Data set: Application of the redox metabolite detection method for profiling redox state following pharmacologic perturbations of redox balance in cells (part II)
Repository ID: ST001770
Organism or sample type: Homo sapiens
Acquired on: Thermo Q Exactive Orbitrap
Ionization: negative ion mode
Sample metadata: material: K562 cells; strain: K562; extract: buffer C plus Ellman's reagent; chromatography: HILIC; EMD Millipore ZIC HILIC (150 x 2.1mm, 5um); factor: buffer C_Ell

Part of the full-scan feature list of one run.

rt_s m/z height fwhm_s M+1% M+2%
637 524.000 7.2e4 6 - -
637 330.871 6.7e4 15 - -
637 428.859 6.4e4 12 - -
637 316.869 6.2e4 9 - -
637 116.983 6.2e4 20 - -
637 576.900 6.1e4 11 - -
637 420.023 5.7e4 10 - -
638 534.805 2.2e5 12 - -
638 624.804 1.6e5 13 - -
638 250.972 1.4e5 8 - -
638 574.938 1.0e5 13 - -
639 390.901 8.3e5 13 - -
639 98.974 4.0e5 17 - -
639 260.026 4.0e5 22 - -
639 610.803 3.8e5 11 - -
639 134.017 2.8e5 7 - -
639 475.990 2.4e5 13 - -
639 118.952 2.1e5 19 - -
639 476.959 1.7e5 14 - -
639 261.028 1.7e5 20 - -
639 152.927 1.6e5 15 - -
639 608.838 1.3e5 10 - -
639 573.968 1.2e5 12 - -
639 378.013 1.1e5 10 - -
639 632.785 1.1e5 8 - -
639 316.910 8.4e4 11 - -
639 728.798 7.6e4 11 - -
639 378.982 7.6e4 14 - -
639 654.766 7.5e4 10 - -
639 210.017 7.1e4 9 - -
639 416.843 6.9e4 11 - -
639 245.007 6.8e4 13 - -
639 519.205 6.8e4 15 - -
639 600.929 6.6e4 7 - -
639 275.013 6.2e4 7 - -
639 269.249 6.2e4 12 - -
639 232.894 5.8e4 8 - -
641 488.878 2.2e5 12 - -
641 330.880 7.6e4 14 - -
642 196.951 6.0e5 17 - -
642 510.861 3.4e5 13 - -
642 174.947 3.3e5 19 - -
642 194.938 3.0e5 19 - -
642 96.966 2.9e5 9 - -
642 194.956 2.8e5 13 - -
642 436.829 1.9e5 12 - -
642 630.822 1.9e5 15 - -
642 241.012 1.8e5 9 - -
642 358.003 1.7e5 20 - -
642 194.954 1.6e5 13 - -
642 415.846 1.5e5 10 - -
642 246.073 1.5e5 13 - -
642 478.923 1.3e5 12 - -
642 176.942 1.2e5 11 - -
642 308.058 1.1e5 17 - -
642 586.856 8.8e4 11 - -
642 136.962 8.2e4 15 - -
642 96.995 7.6e4 11 - -
642 269.027 7.0e4 10 - -
642 96.944 6.9e4 9 - -
642 156.949 6.9e4 9 - -
642 380.945 6.7e4 11 - -
642 96.978 6.1e4 9 - -
642 226.018 6.0e4 9 - -
643 526.824 1.6e5 13 - -
644 319.038 4.2e5 11 - -
644 401.017 1.6e5 13 - -
644 230.991 1.6e5 13 - -
644 294.928 1.5e5 17 - -
644 398.887 1.5e5 14 - -
644 304.992 1.2e5 22 - -
644 276.980 1.0e5 8 - -
644 223.029 8.4e4 18 - -
644 348.026 7.3e4 11 - -
644 374.997 6.9e4 6 - -
644 366.971 6.1e4 6 - -
644 482.987 6.0e4 17 - -
644 253.217 5.8e4 6 - -
645 349.023 3.0e5 11 - -
645 274.025 1.9e5 9 - -
645 393.013 6.2e4 9 - -
646 275.022 5.9e5 7 10 -
646 112.988 2.5e5 11 - -
646 96.973 2.3e5 11 - -
646 429.021 1.8e5 10 - -
646 319.012 1.7e5 8 - -
646 387.118 1.5e5 13 - -
646 364.945 1.4e5 10 - -
646 333.028 1.3e5 11 - -
646 195.951 1.1e5 15 - -
646 335.990 1.0e5 11 - -
646 821.896 8.9e4 19 - -
646 395.028 7.8e4 13 - -
646 274.981 7.7e4 13 - -
647 238.012 2.7e5 11 - -
647 409.146 1.7e5 23 - -
647 351.038 1.2e5 12 - -
648 89.024 7.2e5 63 - -
648 135.019 6.2e5 13 - -
648 177.004 5.7e5 19 - -
648 133.009 4.7e5 11 - -
648 133.010 2.7e5 11 - -
648 174.017 2.3e5 35 - -
648 285.997 2.1e5 12 - -
648 152.927 2.0e5 15 - -
648 72.993 1.8e5 15 - -
648 133.021 1.8e5 11 - -
648 236.903 1.6e5 23 - -
648 321.064 1.5e5 9 - -
648 370.979 1.3e5 10 - -
648 119.017 1.2e5 9 - -
648 199.001 1.2e5 13 - -
648 264.161 1.2e5 184 - -
648 135.945 1.1e5 19 - -
648 163.062 1.1e5 161 - -
648 323.062 1.1e5 12 - -
648 263.039 1.0e5 6 - -
648 137.987 1.0e5 39 - -
648 290.982 9.4e4 6 - -
648 118.999 9.2e4 19 - -
648 519.052 9.1e4 13 - -
648 133.055 9.0e4 9 - -
648 359.004 7.6e4 19 - -
648 132.973 7.5e4 9 - -
648 427.054 7.1e4 9 - -
648 313.997 6.7e4 6 - -
648 252.974 6.0e4 9 - -
648 275.041 5.8e4 9 - -
648 395.131 5.6e4 22 - -
649 361.018 2.1e5 13 - -
649 342.523 1.8e5 10 - -
649 347.003 1.0e5 10 - -
649 437.178 9.6e4 18 - -
650 125.025 6.2e5 13 - -
650 273.002 5.9e5 11 - -
650 299.015 4.3e5 14 3 -
650 254.913 3.8e5 14 - -
650 201.038 3.7e5 13 - -
650 359.120 3.4e5 8 - -
650 311.169 3.4e5 17 - -
650 545.969 3.3e5 13 - -
650 141.020 3.1e5 13 - -
650 626.937 3.1e5 14 - -
650 377.014 2.9e5 17 - -
650 290.037 2.4e5 14 - -
650 423.162 2.4e5 14 - -
650 353.508 2.4e5 7 - -
650 338.990 2.2e5 16 - -
650 397.080 2.1e5 10 - -
650 492.943 2.0e5 22 - -
650 235.014 2.0e5 11 - -
650 345.023 1.9e5 7 - -
650 193.036 1.9e5 19 - -
650 159.030 1.8e5 19 - -
650 226.012 1.5e5 10 - -
650 379.029 1.4e5 11 - -
650 523.999 1.3e5 11 - -
650 320.452 1.3e5 4 - -
650 365.054 1.2e5 10 - -
650 278.952 1.1e5 14 - -
650 417.007 1.0e5 10 - -
650 219.036 1.0e5 9 - -
650 177.029 9.9e4 32 - -
650 313.463 9.5e4 6 - -
650 321.047 9.4e4 11 - -
650 451.051 9.4e4 6 - -
650 285.019 8.7e4 6 - -
650 549.939 8.5e4 22 - -
650 314.980 8.3e4 13 - -
650 267.971 8.2e4 5 - -
650 215.033 8.1e4 9 - -
650 403.557 7.2e4 9 82 -
650 396.992 6.9e4 6 - -
650 309.102 6.9e4 11 - -
650 437.034 6.6e4 11 - -
650 482.961 6.5e4 6 - -
650 398.956 6.4e4 9 - -
650 225.062 6.2e4 15 - -
650 317.033 6.0e4 6 - -
650 661.982 5.9e4 6 - -
651 334.880 3.5e5 24 - -
651 325.185 2.7e5 26 23 -
651 395.065 2.6e5 8 12 -
651 467.046 1.5e5 15 - -
651 379.070 8.6e4 7 - -
651 309.047 6.1e4 10 - -
651 604.970 5.9e4 14 - -
652 387.011 9.7e5 11 8 4
652 723.915 7.2e5 22 23 19
652 708.025 4.7e5 13 29 -
652 96.960 3.5e5 22 - -
652 252.491 2.7e5 5 - -
652 271.464 2.1e5 11 - -
652 112.988 2.0e5 15 - -
652 739.893 2.0e5 22 - -
652 171.103 1.8e5 184 - -
652 314.994 1.7e5 5 - -
652 297.153 1.6e5 11 - -
652 339.201 1.6e5 15 - -
652 565.962 1.4e5 7 - -
652 143.035 1.3e5 17 - -
652 177.041 1.3e5 11 - -
652 351.058 1.2e5 7 - -
652 573.951 1.1e5 14 - -
652 549.063 9.5e4 9 - -
652 354.507 8.3e4 4 - -
652 674.929 8.2e4 15 - -
652 505.928 8.2e4 8 - -
652 830.450 7.2e4 9 - -
652 410.485 6.7e4 9 - -
652 361.453 6.7e4 7 - -
652 435.056 6.6e4 11 - -
652 239.078 6.2e4 11 - -
652 496.934 5.8e4 9 - -
654 264.474 5.4e5 12 - -
654 312.464 4.2e5 11 20 -
655 625.938 1.0e6 13 - -
655 134.047 7.0e5 22 - -
655 516.973 6.4e5 12 42 -
655 603.967 6.0e5 14 - -
655 90.971 4.2e5 22 - -
655 392.904 3.2e5 14 - -
655 641.915 3.0e5 16 20 -
655 421.228 2.4e5 17 37 -
655 627.935 2.2e5 12 - -
655 576.951 1.4e5 9 31 -
655 270.986 1.3e5 12 - -
655 106.023 1.2e5 22 - -
655 74.991 1.1e5 176 - -
655 250.145 1.0e5 11 - -
655 196.895 1.0e5 19 - -
655 126.499 1.0e5 15 - -
655 161.009 9.8e4 9 - -
655 312.978 9.2e4 15 - -
655 383.048 9.2e4 16 - -
655 291.038 8.8e4 11 - -
655 264.952 8.4e4 14 - -
655 74.994 7.4e4 15 - -
655 340.203 6.4e4 6 - -
655 459.032 6.4e4 11 - -
655 102.056 6.4e4 61 - -
655 444.033 6.3e4 6 - -
655 689.059 6.0e4 15 - -
656 543.935 3.6e5 15 - -
656 561.948 1.8e5 14 - -
656 558.913 1.6e5 15 30 -
656 647.920 8.6e4 13 48 34
657 261.008 1.0e6 11 8 5
657 535.037 7.6e5 11 17 5
657 346.056 3.3e5 18 - -
657 170.997 2.4e5 30 - -
657 524.963 1.5e5 13 - -
657 135.023 1.3e5 22 - -
657 505.938 1.2e5 9 - -
657 205.160 1.0e5 163 - -
657 155.000 9.9e4 37 - -
657 264.976 8.8e4 5 - -
657 145.051 8.1e4 100 - -
657 546.970 6.9e4 18 - -
657 312.172 6.7e4 23 - -
657 170.028 6.4e4 15 - -
658 497.056 2.1e5 12 - -
659 625.949 4.9e5 10 - -
659 182.997 2.1e5 15 - -
659 203.068 1.3e5 15 - -
659 629.252 1.3e5 15 36 -
659 533.206 1.2e5 13 - -
659 273.025 1.1e5 20 - -
659 119.035 1.0e5 22 - -
659 365.037 8.8e4 10 - -
659 103.004 6.1e4 22 - -
660 226.996 1.1e5 13 - -
660 519.191 9.1e4 22 - -
661 91.022 9.5e5 30 - -
661 425.040 2.7e5 26 - -
661 469.030 1.1e5 12 - -
661 546.503 9.9e4 13 45 -
661 335.158 8.1e4 13 - -
661 424.042 7.7e4 12 - -
661 346.948 7.3e4 27 - -
661 843.883 6.6e4 17 - -
661 184.002 6.1e4 11 - -
663 272.000 3.8e5 12 - -
663 135.025 3.0e5 15 - -
663 135.035 2.3e5 11 - -
663 304.982 1.8e5 22 - -
663 406.032 7.3e4 15 - -
663 111.020 6.9e4 20 - -
665 438.983 5.8e5 11 18 3
665 685.011 3.7e5 13 23 9
665 152.986 3.3e5 13 - -
665 536.960 2.6e5 10 24 -
665 228.997 2.6e5 18 - -
665 407.028 2.5e5 21 19 -
665 282.522 2.0e5 14 25 -
665 308.979 1.8e5 12 - -
665 456.993 1.5e5 11 19 -
665 115.040 1.4e5 169 - -
665 440.999 8.0e4 25 - -
665 110.025 7.7e4 50 - -
665 453.021 7.6e4 11 - -
665 323.029 7.0e4 14 - -
665 118.041 6.4e4 22 - -
665 253.218 6.0e4 5 - -
667 437.019 1.0e5 10 - -
668 289.116 9.8e5 11 11 -
668 415.037 3.8e5 16 17 -
668 135.035 2.8e5 9 - -
668 587.031 2.5e5 12 14 -
668 80.965 2.2e5 59 - -
668 782.989 1.5e5 13 - -
668 387.093 1.3e5 11 23 -
668 271.105 8.6e4 11 - -
668 565.012 7.0e4 11 - -
668 735.985 6.2e4 13 - -
668 88.040 6.1e4 26 - -
668 333.019 5.8e4 7 - -
670 129.019 8.4e5 22 - -
670 171.139 2.8e5 554 - -
670 326.974 2.7e5 15 10 -
670 536.069 2.7e5 10 - -
670 328.938 1.3e5 23 - -
670 155.000 1.3e5 9 - -
670 417.022 1.2e5 28 16 -
670 320.048 1.1e5 18 - -
670 157.012 1.0e5 13 - -
670 332.063 7.7e4 12 - -
670 348.956 7.0e4 15 - -
670 104.035 6.9e4 11 - -
670 135.072 6.8e4 26 - -
670 446.933 6.5e4 13 - -
670 121.041 6.4e4 78 - -
670 124.007 6.2e4 15 - -
672 128.035 9.9e5 146 - -
672 189.052 3.4e5 15 - -
672 742.072 1.8e5 15 - -
672 178.051 1.7e5 15 - -
672 527.066 1.7e5 14 12 -
672 95.980 7.1e4 68 - -
672 176.020 6.8e4 11 - -
672 745.901 5.7e4 15 - -
674 135.036 2.1e5 17 - -
674 362.051 1.6e5 11 13 -
674 143.072 7.9e4 102 - -
674 579.075 7.1e4 9 - -
674 282.252 5.8e4 5 - -
676 94.981 1.1e6 15 - -
676 426.956 3.4e5 37 20 -
676 135.971 2.4e5 158 - -
676 295.886 1.6e5 45 - -
676 304.062 9.2e4 15 - -
676 275.013 5.8e4 34 - -
678 357.000 1.1e6 12 6 4
678 401.061 1.0e6 11 15 5
678 467.045 6.0e5 12 14 6
678 519.053 5.1e5 8 14 -
678 563.115 4.2e5 8 26 7
678 254.991 3.6e5 12 8 -
678 523.058 3.5e5 12 15 8
678 349.055 3.0e5 17 12 -
678 152.989 2.6e5 30 - -
678 685.115 2.3e5 9 29 10
678 378.982 2.3e5 13 - -
678 476.959 1.8e5 14 - -
678 151.038 1.5e5 11 - -
678 447.063 1.5e5 13 16 6
678 132.030 1.3e5 15 - -
678 93.035 1.2e5 172 - -
678 545.040 1.1e5 14 8 -
678 489.027 1.0e5 12 - -
678 175.036 9.3e4 11 - -
678 541.034 6.3e4 9 - -
678 766.024 6.3e4 13 - -
678 306.077 6.0e4 13 - -
678 481.001 5.9e4 14 - -
678 707.096 5.9e4 11 - -
680 459.067 1.0e5 9 - -
680 643.020 7.0e4 12 - -
681 489.077 6.6e5 10 17 -
681 445.016 4.6e5 10 10 -
681 154.975 4.1e5 13 - -
681 362.998 3.9e5 11 11 -
681 199.001 1.3e5 11 - -
681 511.106 1.0e5 10 7 -
681 325.066 9.5e4 9 - -
681 429.089 9.0e4 12 - -
681 130.033 6.9e4 11 - -
681 469.981 6.8e4 12 - -
681 574.938 6.5e4 11 - -
681 501.042 6.3e4 8 - -
682 372.004 2.0e5 13 - -
682 340.969 1.2e5 9 - -
683 241.012 7.0e5 11 7 -
683 373.101 2.8e5 12 18 -
683 275.089 2.3e5 11 15 -
683 400.994 1.9e5 12 16 -
683 201.136 1.1e5 20 - -
683 197.996 1.1e5 24 - -
683 416.954 6.8e4 15 - -
683 142.999 5.8e4 50 - -
